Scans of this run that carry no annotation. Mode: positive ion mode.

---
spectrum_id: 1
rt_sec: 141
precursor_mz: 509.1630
moz: [99.0442, 123.1161, 125.0671, 133.0826, 135.0429, 154.1309, 161.0811, 192.0245, 193.0435, 226.1037, 227.9792, 239.0847, 255.9114, 277.1024, 277.1281, 302.1183, 332.2323, 349.1841, 370.9035, 372.0842, 372.9318, 395.1611, 396.0306, 415.1397, 431.1819, 451.1363, 461.1781, 509.1648]
intensity: [9.4, 10.7, 12.0, 7.9, 8.8, 8.2, 8.8, 8.8, 7.6, 10.4, 12.9, 11.3, 8.8, 7.6, 9.1, 8.8, 11.0, 10.4, 14.5, 9.7, 8.2, 7.9, 8.2, 9.4, 7.6, 15.4, 8.2, 100.0]

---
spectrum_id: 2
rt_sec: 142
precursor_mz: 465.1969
moz: [136.9893, 144.9589, 157.0160, 163.1136, 178.1111, 186.1048, 235.0718, 238.0004, 271.0432, 297.3173, 319.0862, 326.0828, 337.2069, 356.0356, 359.1485, 378.1733, 384.2299, 385.2300, 389.0384, 402.2076, 420.6646, 421.2131, 446.1452, 446.2333, 447.1646, 462.1473, 463.1735, 465.1946]
intensity: [5.5, 4.5, 4.5, 4.0, 8.0, 3.9, 4.4, 4.7, 4.7, 5.4, 5.2, 3.9, 4.0, 4.4, 4.4, 4.0, 4.0, 4.0, 4.0, 22.6, 4.7, 4.0, 3.7, 3.9, 4.4, 4.0, 4.5, 100.0]

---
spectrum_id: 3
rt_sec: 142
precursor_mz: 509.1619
moz: [142.9402, 152.9557, 170.0712, 193.0385, 197.0601, 215.1381, 227.1186, 234.0688, 239.0899, 245.1850, 270.1812, 287.1244, 299.8002, 349.1823, 369.0242, 373.0306, 377.1810, 414.0815, 419.0086, 430.1745, 464.0442, 467.1405, 467.9988, 468.1051, 504.1096, 506.1300, 507.1479, 509.1673]
intensity: [7.5, 10.6, 7.7, 11.5, 10.6, 7.7, 7.2, 10.0, 8.3, 8.9, 8.6, 6.0, 8.0, 6.0, 7.2, 7.5, 6.0, 7.5, 7.5, 11.2, 8.9, 6.9, 6.9, 6.3, 11.7, 6.9, 16.9, 100.0]

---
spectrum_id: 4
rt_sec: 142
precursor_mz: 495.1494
moz: [86.0923, 89.9879, 120.0663, 120.0816, 121.9050, 141.0521, 143.0710, 199.0913, 215.0753, 220.0293, 233.1337, 235.0754, 257.1214, 307.0501, 334.9816, 340.1954, 375.1992, 375.9008, 377.0764, 386.1621, 410.1601, 416.7587, 420.1363, 440.4514, 492.2018, 493.1647, 493.2480, 495.1489]
intensity: [4.1, 4.5, 4.3, 5.3, 4.5, 6.0, 4.5, 5.6, 4.3, 5.1, 4.5, 5.0, 4.3, 5.3, 5.1, 6.6, 17.6, 6.0, 4.5, 4.6, 4.3, 4.6, 5.3, 5.8, 5.8, 6.8, 8.3, 100.0]

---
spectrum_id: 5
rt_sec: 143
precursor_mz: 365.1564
moz: [363.1625, 365.1565]
intensity: [100.0, 34.3]

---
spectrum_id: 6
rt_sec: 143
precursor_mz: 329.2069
moz: [89.0587, 90.0622, 107.0690, 133.0852, 134.0888, 177.1113, 178.1146, 195.1199, 221.1371, 239.1496, 283.1748, 327.2007, 329.2036]
intensity: [92.1, 5.0, 3.8, 100.0, 11.9, 45.7, 4.0, 3.2, 8.6, 4.6, 7.6, 91.2, 5.5]

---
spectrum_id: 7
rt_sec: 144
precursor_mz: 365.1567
moz: [305.1543, 363.1621, 365.1588]
intensity: [2.7, 100.0, 82.7]

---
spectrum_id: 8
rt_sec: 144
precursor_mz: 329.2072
moz: [89.0587, 90.0628, 107.0696, 133.0850, 134.0895, 177.1117, 178.1152, 195.1224, 221.1374, 239.1469, 283.1746, 327.2009, 329.2090]
intensity: [89.5, 5.3, 3.3, 100.0, 10.1, 33.3, 3.8, 2.1, 8.3, 4.3, 8.9, 82.9, 3.3]

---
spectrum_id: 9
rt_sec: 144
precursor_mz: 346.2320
moz: [89.0587, 90.0620, 133.0855, 134.0877, 177.1115, 178.1149, 183.0781, 221.1372, 239.1466, 283.1746, 327.2009, 328.2044, 329.2054, 344.2298]
intensity: [51.0, 3.9, 51.3, 4.9, 19.0, 2.0, 5.6, 5.3, 3.8, 6.5, 100.0, 33.1, 5.1, 5.4]

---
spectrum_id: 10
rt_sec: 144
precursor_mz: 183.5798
moz: [91.0209, 93.0651, 97.9718, 100.9888, 113.9616, 115.9772, 117.0424, 126.0438, 131.9697, 135.0499, 137.0115, 139.0516, 139.0855, 139.1793, 142.9552, 145.0172, 148.0543, 159.0651, 159.9667, 161.0234, 161.0648, 162.0652, 163.0282, 166.0448, 175.0911, 176.9875, 178.9837, 181.0361]
intensity: [6.0, 3.9, 6.9, 5.3, 4.4, 4.1, 6.1, 17.3, 5.0, 12.1, 11.2, 26.4, 3.6, 5.2, 5.2, 7.2, 13.8, 4.4, 24.5, 7.1, 100.0, 3.3, 38.0, 4.7, 5.8, 6.8, 3.9, 19.0]

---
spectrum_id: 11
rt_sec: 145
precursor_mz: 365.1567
moz: [305.1564, 363.1621, 365.1588]
intensity: [8.6, 100.0, 20.3]

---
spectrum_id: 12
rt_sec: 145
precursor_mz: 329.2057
moz: [89.0590, 90.0624, 107.0696, 133.0854, 134.0881, 177.1118, 178.1147, 221.1380, 239.1481, 283.1736, 327.2012, 329.2086]
intensity: [94.7, 7.2, 4.6, 96.6, 9.7, 38.8, 5.1, 7.2, 5.9, 10.9, 100.0, 4.2]

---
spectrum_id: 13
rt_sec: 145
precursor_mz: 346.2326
moz: [89.0589, 90.0628, 131.0707, 133.0851, 134.0896, 177.1118, 178.1179, 183.0797, 221.1373, 239.1485, 283.1753, 327.2014, 328.2038, 329.2066, 344.2265]
intensity: [53.2, 3.9, 2.8, 53.9, 6.4, 20.9, 2.2, 2.7, 3.8, 3.0, 4.2, 100.0, 36.5, 6.6, 7.1]

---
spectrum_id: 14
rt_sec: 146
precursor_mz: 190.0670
moz: [126.0431, 139.0504, 145.0840, 148.0553, 151.0270, 155.1168, 157.0624, 159.0521, 161.0657, 163.0278, 190.0696]
intensity: [5.1, 19.9, 5.1, 17.6, 5.4, 8.1, 4.5, 4.7, 52.9, 7.9, 100.0]

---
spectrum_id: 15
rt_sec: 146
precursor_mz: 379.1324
moz: [130.0659, 158.0805, 159.0344, 163.0264, 167.0222, 189.0442, 203.0689, 207.0536, 215.0591, 251.0764, 252.0581, 265.1138, 277.0953, 278.1037, 292.0568, 314.1457, 315.0230, 319.1351, 320.1371, 322.8059, 333.0843, 344.6627, 360.1575, 375.2780, 376.0320, 377.0625, 377.1408, 379.1333]
intensity: [2.8, 2.8, 2.5, 4.7, 2.8, 4.6, 2.8, 2.9, 3.6, 4.9, 2.7, 2.4, 8.7, 2.8, 3.5, 2.4, 2.5, 27.2, 5.8, 4.5, 2.4, 2.8, 3.4, 2.5, 2.7, 3.3, 97.3, 100.0]

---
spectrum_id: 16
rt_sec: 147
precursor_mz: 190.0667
moz: [117.0356, 125.9651, 126.0418, 139.0501, 145.0193, 148.0560, 161.0662, 162.0693, 167.9768, 173.0948, 177.0407, 179.0200, 181.0382, 187.0551, 190.0678]
intensity: [5.1, 4.2, 16.3, 11.9, 4.1, 5.5, 36.3, 6.2, 7.3, 3.9, 3.4, 5.3, 6.5, 7.6, 100.0]

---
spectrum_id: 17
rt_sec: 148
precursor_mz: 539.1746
moz: [133.0877, 137.0201, 142.9418, 170.0945, 215.1384, 240.0762, 256.1405, 265.1075, 273.0676, 276.0201, 367.3612, 381.3786, 391.1222, 391.1996, 392.1974, 399.0736, 419.2243, 421.2445, 423.2395, 439.2302, 440.2115, 445.1917, 463.9079, 476.1696, 488.0162, 530.9998, 537.1627, 539.1769]
intensity: [3.1, 4.2, 3.6, 3.1, 3.3, 3.5, 4.4, 3.1, 3.1, 3.5, 3.6, 4.1, 3.2, 3.1, 3.5, 3.6, 19.2, 3.5, 3.9, 6.2, 4.3, 3.1, 3.6, 3.5, 3.2, 3.8, 4.1, 100.0]

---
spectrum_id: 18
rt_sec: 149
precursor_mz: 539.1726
moz: [85.0248, 99.0455, 145.0842, 155.0674, 171.0633, 188.9208, 212.9839, 243.1114, 259.1383, 283.1084, 291.0987, 304.1492, 315.1184, 323.0748, 391.0557, 391.1502, 406.0165, 419.2231, 448.0806, 459.2178, 470.5612, 507.5148, 514.1580, 521.2202, 537.0658, 537.1609, 537.1953, 539.1738]
intensity: [3.1, 3.1, 4.2, 7.6, 3.9, 3.1, 3.1, 3.1, 3.1, 5.4, 3.5, 3.5, 3.4, 3.8, 3.9, 3.3, 3.4, 14.0, 3.3, 10.9, 3.7, 4.0, 3.8, 3.8, 4.0, 4.8, 5.3, 100.0]

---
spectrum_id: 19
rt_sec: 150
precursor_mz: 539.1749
moz: [142.9819, 173.0605, 177.1077, 205.0470, 237.0424, 252.0870, 266.0291, 284.1618, 327.0598, 332.1902, 337.1812, 346.0464, 400.2699, 405.4058, 409.1678, 419.2271, 420.2376, 421.2316, 430.1530, 465.1806, 491.0461, 512.3279, 519.2280, 536.1745, 537.1855, 537.2113, 537.3012, 539.1724]
intensity: [7.3, 4.5, 4.7, 4.5, 6.5, 9.6, 5.5, 4.7, 6.7, 4.9, 5.3, 5.7, 6.7, 4.7, 4.7, 14.0, 5.3, 4.9, 5.5, 5.1, 5.5, 6.5, 4.9, 6.3, 6.7, 7.9, 5.5, 100.0]

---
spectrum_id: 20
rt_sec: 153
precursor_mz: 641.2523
moz: [89.0587, 133.0851, 156.0111, 177.1131, 265.1634, 271.0315, 371.2271, 372.2308]
intensity: [15.6, 17.5, 10.2, 10.7, 2.2, 10.6, 100.0, 17.9]

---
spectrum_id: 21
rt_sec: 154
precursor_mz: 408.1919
moz: [349.1830, 350.1873, 408.1918]
intensity: [54.2, 10.3, 100.0]

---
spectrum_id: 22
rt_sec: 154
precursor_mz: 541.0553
moz: [156.0107, 157.0141, 271.0314, 272.0336, 273.0285]
intensity: [38.8, 2.9, 100.0, 12.7, 8.3]

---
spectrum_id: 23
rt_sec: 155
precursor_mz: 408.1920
moz: [349.1832, 350.1844, 408.1923]
intensity: [56.1, 13.6, 100.0]

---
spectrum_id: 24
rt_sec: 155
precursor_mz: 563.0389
moz: [99.0348, 156.0121, 184.0187, 206.0484, 261.0745, 271.0316, 276.1505, 278.1046, 291.0944, 293.0134, 294.0152, 295.0114, 296.0327, 305.1527, 311.0275, 331.1711, 358.1429, 385.0494, 449.2249, 456.2301, 481.2619, 482.2640, 483.0718, 483.2305, 496.7568, 560.2310, 561.2064]
intensity: [2.9, 3.3, 2.0, 2.1, 2.0, 3.0, 2.6, 2.1, 2.3, 100.0, 8.1, 9.1, 3.0, 2.1, 4.8, 2.5, 2.2, 3.0, 2.0, 2.7, 42.2, 13.6, 2.1, 2.4, 2.6, 2.5, 3.8]

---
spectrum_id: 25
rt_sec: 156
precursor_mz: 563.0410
moz: [113.0558, 131.0374, 164.0531, 172.1292, 175.0957, 181.0994, 231.0374, 239.0847, 241.1012, 243.0824, 251.0437, 254.2064, 281.1285, 292.9771, 293.0127, 294.0092, 295.0129, 342.1053, 343.1363, 380.1379, 397.2018, 409.9160, 473.2324, 480.0278, 481.2615, 482.2628, 501.2558, 520.1942]
intensity: [8.2, 9.5, 9.8, 10.1, 11.4, 8.2, 8.9, 9.8, 8.2, 8.9, 8.2, 10.8, 9.2, 8.5, 100.0, 14.2, 19.9, 11.1, 11.4, 9.8, 8.5, 12.7, 9.5, 12.0, 81.6, 56.0, 9.8, 15.8]

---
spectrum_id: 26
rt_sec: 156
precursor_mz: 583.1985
moz: [89.0589, 155.0711, 205.0936, 257.9494, 271.0258, 287.9529, 293.0107, 299.1897, 313.1665, 314.1707, 317.1310, 319.7428, 327.2058, 343.1110, 349.9505, 419.2376, 425.9871, 459.0010, 461.3123, 463.2549, 464.2239, 465.0742, 471.1410, 482.2682, 544.6519, 580.1960, 581.1863, 583.1989]
intensity: [4.1, 6.8, 5.6, 4.9, 14.7, 4.6, 4.4, 4.1, 4.7, 4.4, 5.8, 6.6, 5.3, 7.6, 4.4, 4.2, 4.7, 5.6, 4.2, 9.5, 6.4, 5.4, 4.4, 5.1, 5.3, 5.6, 7.0, 100.0]

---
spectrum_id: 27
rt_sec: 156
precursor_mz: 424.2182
moz: [110.0703, 115.0311, 149.0065, 156.0750, 187.0582, 196.1479, 214.1060, 225.1373, 293.1092, 297.9724, 304.1083, 311.0380, 320.1451, 331.0439, 333.1326, 337.1679, 339.0807, 341.0347, 363.1580, 379.1290, 380.2216, 391.1920, 404.1594, 421.1644, 422.0924, 422.1654, 422.2682, 424.2245]
intensity: [21.5, 11.2, 12.8, 32.6, 12.4, 15.3, 11.6, 11.6, 13.2, 14.0, 12.4, 17.8, 13.6, 12.8, 17.8, 21.9, 12.0, 11.2, 15.3, 15.7, 19.8, 18.2, 11.6, 14.5, 14.5, 35.5, 15.7, 100.0]

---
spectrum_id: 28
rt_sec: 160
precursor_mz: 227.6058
moz: [113.0329, 139.0527, 145.0163, 147.0161, 148.0608, 152.0580, 161.0114, 161.0651, 163.0280, 164.0340, 174.0701, 181.0385, 182.0754, 183.0784, 189.0403, 196.0889, 205.0337, 205.0907, 206.0950, 207.0527, 222.2237, 225.0605]
intensity: [3.2, 8.3, 18.6, 3.3, 4.3, 3.4, 4.5, 60.0, 31.4, 3.5, 14.6, 19.9, 4.6, 67.3, 7.1, 3.4, 5.3, 100.0, 5.8, 43.6, 4.4, 7.8]

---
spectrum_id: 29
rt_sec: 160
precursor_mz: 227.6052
moz: [128.9506, 135.0561, 138.0489, 139.0506, 141.0640, 145.0184, 146.0195, 148.0548, 149.0140, 161.0649, 163.0280, 174.0788, 175.1214, 181.0365, 183.0787, 184.0812, 185.0676, 189.0443, 191.0380, 196.0832, 205.0367, 205.0915, 206.0862, 206.9131, 207.0529, 207.0861, 208.0580, 225.0649]
intensity: [5.6, 5.1, 4.0, 26.5, 4.6, 7.3, 4.1, 7.2, 4.2, 49.4, 16.8, 9.0, 6.5, 15.1, 41.0, 6.3, 4.6, 9.6, 3.5, 4.1, 9.0, 100.0, 3.6, 4.5, 43.8, 5.6, 10.0, 9.1]

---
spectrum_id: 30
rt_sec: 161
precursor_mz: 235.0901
moz: [89.0582, 97.0257, 103.0424, 126.0459, 132.0313, 138.0299, 146.0418, 147.0394, 148.0559, 155.0495, 160.0461, 161.0658, 162.0569, 168.0506, 181.0628, 182.0614, 183.0793, 196.0896, 203.0184, 204.0765, 205.0134, 207.0546, 212.0818, 213.0742, 220.0418, 221.0284, 223.0456, 235.0896]
intensity: [8.7, 8.7, 10.2, 15.5, 9.9, 13.6, 9.0, 27.2, 11.8, 17.3, 25.7, 34.7, 11.8, 9.9, 30.3, 39.6, 16.4, 9.3, 11.5, 10.2, 17.3, 9.3, 17.3, 18.6, 10.8, 12.4, 13.6, 100.0]

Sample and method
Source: Homo sapiens
Mass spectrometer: maXis
Study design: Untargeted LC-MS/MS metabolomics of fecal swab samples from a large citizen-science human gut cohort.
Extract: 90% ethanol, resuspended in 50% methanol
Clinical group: unhealthy (not otherwise specified)
Material: feces
Project: AmericanGut3K dataset
Accession: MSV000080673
